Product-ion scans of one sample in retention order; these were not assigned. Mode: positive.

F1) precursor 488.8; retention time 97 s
mz,intensity
216.9,7
226.9,4
352.2,6
352.8,50
362.6,14
420.7,100

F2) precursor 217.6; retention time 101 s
mz,intensity
80.9,100
90.9,14
105.0,4
129.9,5
139.0,4
148.7,10
155.1,11
161.1,9
173.0,8
175.2,6
189.0,5
190.0,4
199.1,8

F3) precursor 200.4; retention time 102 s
mz,intensity
80.9,95
82.9,100
107.9,10
110.1,6
115.9,8
124.8,8
128.1,6
130.4,6
143.5,7
144.2,41
155.0,10
156.2,18
158.1,6
163.9,5
165.1,12
172.2,7
176.2,6
182.1,23

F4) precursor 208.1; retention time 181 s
mz,intensity
84.0,15
105.1,96
120.3,16
132.9,21
134.1,16
137.1,45
138.0,12
146.0,10
148.3,16
151.6,26
152.3,35
166.2,21
178.1,31
180.2,82
184.9,100
186.5,16
190.2,71
204.5,45

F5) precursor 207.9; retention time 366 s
mz,intensity
73.9,19
88.1,35
104.9,86
105.8,52
126.4,99
133.2,25
135.0,26
148.2,76
152.0,45
155.6,28
162.0,15
164.3,22
165.2,37
166.0,26
180.0,43
185.0,100
190.3,34
202.6,54

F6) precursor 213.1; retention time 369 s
mz,intensity
80.9,18
82.8,22
85.1,20
95.0,27
107.1,14
121.1,23
123.1,9
125.1,13
153.1,26
159.4,9
169.0,53
177.4,16
185.0,42
192.1,13
195.1,100
204.1,19
208.3,28
212.8,19

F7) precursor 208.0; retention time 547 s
mz,intensity
85.0,7
105.0,44
128.5,6
132.5,8
133.2,8
133.9,11
135.0,8
148.1,69
149.8,26
150.9,21
152.0,100
166.9,6
172.0,7
175.9,14
179.0,22
180.0,70
184.8,68
190.1,23

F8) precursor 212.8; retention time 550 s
mz,intensity
106.6,14
107.2,11
113.0,9
125.1,18
135.1,33
139.0,10
141.0,10
145.0,15
156.9,23
167.1,13
170.1,20
171.1,21
176.9,26
180.8,16
185.2,33
195.1,100
204.2,11
213.0,16

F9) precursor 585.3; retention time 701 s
mz,intensity
188.1,11
373.2,31
553.4,100

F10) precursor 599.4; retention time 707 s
mz,intensity
188.2,13
373.2,34
567.4,100

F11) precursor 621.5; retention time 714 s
mz,intensity
376.3,30
377.4,7
420.4,10
452.3,100
453.4,22
545.5,20
546.6,5
563.4,4
589.4,94
590.5,26

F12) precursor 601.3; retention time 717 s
mz,intensity
188.0,10
189.2,5
373.2,18
374.2,27
568.4,100
569.5,25

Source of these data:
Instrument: LTQ Advantage Max spectrometer
Sample: run type: standard; method: LTQ Advantage Max
Title: Cyanobacteria, secondary metabolites
